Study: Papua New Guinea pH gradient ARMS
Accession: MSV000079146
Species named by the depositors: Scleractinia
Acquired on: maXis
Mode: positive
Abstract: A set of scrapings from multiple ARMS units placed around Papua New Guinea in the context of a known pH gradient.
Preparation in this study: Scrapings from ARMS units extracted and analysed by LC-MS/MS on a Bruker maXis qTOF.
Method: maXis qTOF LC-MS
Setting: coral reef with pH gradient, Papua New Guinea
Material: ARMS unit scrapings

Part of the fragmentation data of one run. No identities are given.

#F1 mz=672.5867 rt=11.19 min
strong (>30%): 226.951 265.959 362.917
medium (5-30%): 129.992 158.963 197.975 333.193 336.921 336.946 430.914 433.371 435.167 470.907 508.942 570.882 614.560 624.839 635.470

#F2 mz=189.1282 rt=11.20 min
strong (>30%): 134.095
medium (5-30%): 108.904 133.087 135.098 137.095 146.100 149.120 150.122 159.093 161.094 173.099 174.090 174.129 175.147

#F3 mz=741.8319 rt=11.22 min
strong (>30%): 200.950 226.950 265.963 336.923
medium (5-30%): 129.986 158.963 162.053 198.138 228.954 362.907 362.935 382.298 404.904 469.918 566.891 672.627 673.640 674.641

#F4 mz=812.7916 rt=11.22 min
strong (>30%): 150.126 158.967 226.949 227.957 404.913 430.914 469.918 472.904 540.894
medium (5-30%): 135.108 151.130 335.234 393.299 474.937 538.912 605.910 675.624 809.588

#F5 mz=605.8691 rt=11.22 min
strong (>30%): 200.951 226.951 265.961
medium (5-30%): 135.009 158.963 221.974 226.980 235.123 242.923 253.111 282.272 310.984 336.927 336.974 369.087 431.919 433.359 603.391

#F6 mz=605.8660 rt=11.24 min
strong (>30%): 158.962 200.952 226.952 265.961
medium (5-30%): 129.990 132.986 197.975 216.921 221.959 232.054 266.962 270.999 304.970 310.921 329.240 336.922 349.120 407.178

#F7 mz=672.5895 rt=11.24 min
strong (>30%): 226.952 265.960
medium (5-30%): 129.990 142.945 158.963 197.973 200.950 268.933 294.939 352.893 362.928 363.929 401.225 401.925 431.899 540.894 574.899 670.565

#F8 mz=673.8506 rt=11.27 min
strong (>30%): 197.972 200.951 226.951 265.960 336.927 362.929
medium (5-30%): 96.919 129.991 159.968 181.081 216.924 237.108 243.936 266.968 267.965 401.947 404.920 417.382

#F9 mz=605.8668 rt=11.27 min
strong (>30%): 197.974 200.952 226.950 265.962
medium (5-30%): 129.986 132.986 158.966 201.967 242.918 251.099 294.934 307.216 334.944 349.215 353.129 393.300 404.901 533.289

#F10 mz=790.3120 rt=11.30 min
strong (>30%): 158.966 226.952 583.878
medium (5-30%): 267.170 270.969 294.941 362.926 364.932 378.894 469.921 515.890 518.906 566.893 582.868 600.830 634.154 702.857 741.882

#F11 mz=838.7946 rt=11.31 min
strong (>30%): 226.952 430.914 498.900 566.889 634.878 702.867
medium (5-30%): 158.962 265.952 294.930 307.196 362.922 407.950 567.898 568.902 703.871 703.917 704.879 770.841

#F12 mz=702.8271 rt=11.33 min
strong (>30%): 226.950
medium (5-30%): 158.963 362.924 430.916
weak (<5%): 227.950 294.939 498.912

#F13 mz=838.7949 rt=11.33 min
strong (>30%): 226.951 362.925 430.913
medium (5-30%): 158.963 173.076 252.052 294.935 363.928 364.922 427.415 431.917 498.905 499.912 566.886 634.869 702.869 770.846
weak (<5%): 441.288

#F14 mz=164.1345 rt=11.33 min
strong (>30%): 134.095 135.104 149.121
medium (5-30%): 107.067 119.066 120.081 121.087 133.085 134.026 136.107 137.112 147.105 148.112 150.119 162.125
weak (<5%): 106.067 146.077

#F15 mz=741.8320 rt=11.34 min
strong (>30%): 226.949 294.937 469.922 472.897 672.623
medium (5-30%): 227.955 265.965 279.092 336.928 362.930 401.935 404.918 430.909 492.904 556.844 627.311 674.641 738.504

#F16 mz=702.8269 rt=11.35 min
strong (>30%): 226.950 362.924
medium (5-30%): 158.964 294.937 430.912
weak (<5%): 227.955 566.892 634.868

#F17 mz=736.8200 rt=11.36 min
strong (>30%): 226.950 362.920 430.915
medium (5-30%): 158.963 313.276 364.114 395.896 498.904 499.936 514.882 566.888 566.943 567.981 580.975 589.438 672.628 702.852 731.855

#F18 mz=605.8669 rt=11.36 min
strong (>30%): 200.950 226.950 265.962
medium (5-30%): 129.986 158.964 197.970 221.971 227.947 232.934 293.213 294.930 335.085 336.929 368.968 379.909 430.931 447.918 545.462

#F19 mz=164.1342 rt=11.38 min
strong (>30%): 134.095 135.103
medium (5-30%): 91.058 106.062 107.071 108.070 118.067 120.079 121.088 136.111 148.111 149.122 162.127
weak (<5%): 122.094 137.107 148.931 160.091

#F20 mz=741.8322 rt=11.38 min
strong (>30%): 158.965 200.952 226.952 265.961 336.924 401.933 402.942 430.911 672.620 673.639
medium (5-30%): 242.921 270.975 294.939 362.926 404.925 431.228 431.930 472.898

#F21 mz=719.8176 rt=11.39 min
strong (>30%): 158.960 226.950 243.936 362.922
medium (5-30%): 129.986 192.067 197.977 242.923 243.959 244.918 310.912 311.008 336.918 378.896 430.906 430.942 498.890 508.412

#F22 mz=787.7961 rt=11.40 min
strong (>30%): 158.980 226.971 294.966 362.967 430.962 566.940
medium (5-30%): 242.949 243.962 265.994 305.973 310.968 335.251 379.956 420.950 537.954 635.973 647.939 666.891

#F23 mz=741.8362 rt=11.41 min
strong (>30%): 200.968 226.971 265.985 336.958 362.961 401.973
medium (5-30%): 158.979 204.195 242.947 333.977 364.339 368.942 404.945 503.930 511.955 515.925 672.694 673.796

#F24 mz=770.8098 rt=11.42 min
strong (>30%): 226.984 362.977 430.976
medium (5-30%): 158.987 227.014 227.979 294.982 363.980 431.979 498.976
weak (<5%): 145.985 295.984 428.984 498.911 538.129 566.969 704.758

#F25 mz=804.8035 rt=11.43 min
strong (>30%): 226.984 430.977
medium (5-30%): 137.148 159.001 294.983 362.979 428.988 431.980 446.931 469.992 498.966 530.937 566.972 634.967 702.960 735.764 736.757 770.975

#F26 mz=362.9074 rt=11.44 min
strong (>30%): 90.981 158.972 226.962
medium (5-30%): 104.973 107.089 201.062 230.070 231.073 232.073 233.065 240.066 242.056 305.101 325.388 340.098 361.189 361.261 361.287

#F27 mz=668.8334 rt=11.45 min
strong (>30%): 226.963 362.944 430.941 566.919
medium (5-30%): 90.987 158.972 176.984 227.968 294.953 335.201 427.169 430.801 464.885 465.243 498.918 567.926 634.940 666.868

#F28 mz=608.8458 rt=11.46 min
strong (>30%): 200.966 226.958 265.974 336.942 362.945 379.925 472.940
medium (5-30%): 135.012 172.125 197.977 242.931 295.962 337.208 340.046 363.932 378.921 431.942 472.912

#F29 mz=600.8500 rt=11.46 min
strong (>30%): 226.961 430.934
medium (5-30%): 158.971 227.969 244.969 307.232 321.152 353.252 362.941 364.951 394.912 429.282 431.934 432.938 498.930 499.918 507.862 566.913

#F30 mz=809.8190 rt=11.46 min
strong (>30%): 158.970 226.962 265.973 336.941 362.942
medium (5-30%): 135.120 136.014 216.934 268.953 354.900 397.047 401.955 404.928 469.943 508.948 634.904 672.672 734.885

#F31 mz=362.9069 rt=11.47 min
strong (>30%): 90.978 158.965 226.947 230.056
medium (5-30%): 158.064 158.938 159.106 159.141 161.146 179.063 231.050 232.055 240.051 277.026 289.076 315.183 324.046
weak (<5%): 360.004

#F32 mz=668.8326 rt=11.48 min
strong (>30%): 158.964 226.953 362.928 430.914 498.904
medium (5-30%): 200.948 216.925 265.982 294.938 310.916 325.122 328.901 462.870 465.197 499.917 566.892 566.980 634.875

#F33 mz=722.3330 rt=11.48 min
strong (>30%): 226.954 362.929 430.919 608.872
medium (5-30%): 158.963 229.103 282.960 294.937 337.942 402.935 404.909 423.198 446.918 447.908 469.932 498.903 540.890 609.876

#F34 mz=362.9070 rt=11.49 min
strong (>30%): 158.964
medium (5-30%): 90.978 159.966 226.948 229.995 230.065 232.063 239.038 240.054 242.057 295.154 328.406 360.362 361.240
weak (<5%): 55.049 159.131

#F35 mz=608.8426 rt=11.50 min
strong (>30%): 200.952 226.953 265.960 336.925 404.913
medium (5-30%): 202.953 266.970 270.976 338.948 362.931 366.913 447.906 448.897 469.921 470.924 470.980 472.910 576.865

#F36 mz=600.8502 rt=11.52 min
strong (>30%): 158.964 226.952 362.925 430.918
medium (5-30%): 221.199 227.956 243.936 294.936 302.239 336.929 361.186 367.897 404.918 465.214 474.888 498.907 558.472 566.897

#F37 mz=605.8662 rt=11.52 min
strong (>30%): 200.954 226.952 265.963
medium (5-30%): 129.988 137.059 158.964 216.925 221.133 226.976 227.956 242.918 285.184 308.925 327.226 336.920 434.879 458.870 469.285

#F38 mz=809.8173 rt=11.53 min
strong (>30%): 150.131 226.951 265.966 336.926 362.925 401.938 404.917 430.919 469.928
medium (5-30%): 135.109 176.066 200.952 227.953 243.934 363.922 472.902 540.893 640.853

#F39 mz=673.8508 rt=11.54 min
strong (>30%): 200.953 226.952 265.962 336.928
medium (5-30%): 158.963 198.959 207.107 240.970 268.940 299.181 333.947 336.870 379.922 404.915 430.907 432.910 469.944 527.451

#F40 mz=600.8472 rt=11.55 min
strong (>30%): 158.963 226.950 362.929
medium (5-30%): 227.962 243.138 244.922 259.914 294.942 329.239 363.925 364.934 366.899 424.869 425.139 430.913 479.478 498.900 530.334

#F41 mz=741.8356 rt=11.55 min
strong (>30%): 226.954 265.962 336.927 430.913 672.627
medium (5-30%): 158.964 200.955 247.032 266.972 268.936 268.966 294.946 362.926 401.939 404.917 420.891 472.909 573.852

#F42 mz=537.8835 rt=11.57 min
strong (>30%): 129.986 158.963 197.973 200.953 265.961
medium (5-30%): 70.078 121.097 130.995 143.081 169.101 170.052 183.114 197.999 226.954 365.160 366.900 373.225 422.885

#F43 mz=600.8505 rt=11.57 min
strong (>30%): 158.964 226.951 362.925 430.915
medium (5-30%): 200.955 263.171 294.937 328.034 330.294 336.924 361.171 363.932 404.921 435.888 463.202 468.232 566.894 597.585

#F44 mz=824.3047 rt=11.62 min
strong (>30%): 158.961 226.950 294.935 430.910 469.923
medium (5-30%): 197.968 302.207 364.936 379.289 484.988 486.918 498.898 499.897 540.899 556.864 566.890 609.893 809.862

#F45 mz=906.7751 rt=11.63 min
strong (>30%): 226.951 362.928 430.913 498.899 566.886
medium (5-30%): 158.964 228.957 250.150 294.943 299.080 449.006 499.904 500.927 567.880 568.885 634.882 702.865 703.854

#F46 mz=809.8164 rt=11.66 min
strong (>30%): 150.128 226.952 336.924 362.929 401.928
medium (5-30%): 135.103 174.938 265.959 316.220 332.911 333.946 400.900 402.939 404.896 430.907 472.936 486.192 516.327

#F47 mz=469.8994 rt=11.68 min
strong (>30%): 129.986
medium (5-30%): 130.012 131.925 135.001 158.964 197.976 198.973 200.951 219.039 221.971 226.039 226.954 263.128 265.960 314.326 337.065 345.244 468.319

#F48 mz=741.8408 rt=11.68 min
strong (>30%): 226.951 265.960 266.965 336.924 362.924 401.935 430.917
medium (5-30%): 158.962 176.083 200.948 200.986 294.937 310.997 312.048 351.178 404.909 495.247 634.883

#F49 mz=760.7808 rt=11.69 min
strong (>30%): 226.948
medium (5-30%): 158.961 162.018 211.129 216.924 265.960 336.935 352.893 353.895 362.927 420.881 422.875 488.878 503.608 540.873 540.912 555.265 675.865

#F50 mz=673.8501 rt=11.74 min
strong (>30%): 158.965 200.953 226.951 265.964 336.927
medium (5-30%): 129.989 197.977 231.105 234.900 294.942 310.917 337.935 370.882 430.917 447.905 469.943 566.868 606.021

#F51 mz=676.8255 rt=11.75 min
strong (>30%): 200.952 226.958 265.963 336.927 362.930 401.944 404.923 472.904
medium (5-30%): 247.237 266.971 270.979 295.946 326.176 334.939 406.911 430.909 469.931 512.930

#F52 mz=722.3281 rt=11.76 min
strong (>30%): 226.952 430.919 469.929 540.904
medium (5-30%): 129.987 158.964 265.963 268.935 294.951 311.920 321.174 333.967 336.933 378.906 409.189 451.100 472.884 685.455

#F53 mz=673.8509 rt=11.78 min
strong (>30%): 129.987 158.964 200.953 226.952 265.963 336.931
medium (5-30%): 159.966 243.037 243.940 251.000 262.863 266.938 266.970 362.933 364.965 401.945 430.931 447.896

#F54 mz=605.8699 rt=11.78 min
strong (>30%): 200.953 226.950 265.965 327.233
medium (5-30%): 91.990 129.989 158.970 197.975 239.975 266.967 267.976 268.964 310.927 328.228 336.926 366.906 430.915 502.864

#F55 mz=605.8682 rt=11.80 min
strong (>30%): 200.952 226.951 265.963
medium (5-30%): 129.986 197.975 198.952 201.950 227.949 230.938 238.914 242.927 270.977 327.233 334.962 361.163 366.893 490.989 596.827

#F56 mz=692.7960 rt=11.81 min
strong (>30%): 200.952 218.915 226.952 362.930 430.912
medium (5-30%): 135.004 197.985 216.927 281.949 332.932 355.024 362.238 371.182 443.906 472.889 490.870 515.891 610.892

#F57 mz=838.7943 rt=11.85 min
strong (>30%): 173.077 226.949 362.923 430.909 498.896
medium (5-30%): 158.962 227.953 294.937 363.931 379.914 431.909 432.908 499.893 566.881 634.870 685.443 702.852
weak (<5%): 669.858

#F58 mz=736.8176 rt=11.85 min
strong (>30%): 158.959 226.948 362.922 430.909 498.893 566.880
medium (5-30%): 90.974 233.841 242.908 294.936 327.051 363.933 394.833 431.917 499.893 595.868 634.874 702.851

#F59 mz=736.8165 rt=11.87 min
strong (>30%): 158.963 226.948 362.921 430.909 498.896 566.880
medium (5-30%): 200.942 294.932 352.906 461.879 463.206 467.925 469.916 534.925 634.868 635.862 676.151 702.849

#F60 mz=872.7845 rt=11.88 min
strong (>30%): 226.948 430.913
medium (5-30%): 158.962 210.175 265.968 294.937 363.952 380.907 431.917 433.920 498.888 499.914 625.865 634.881 702.850 733.842 771.861 838.832
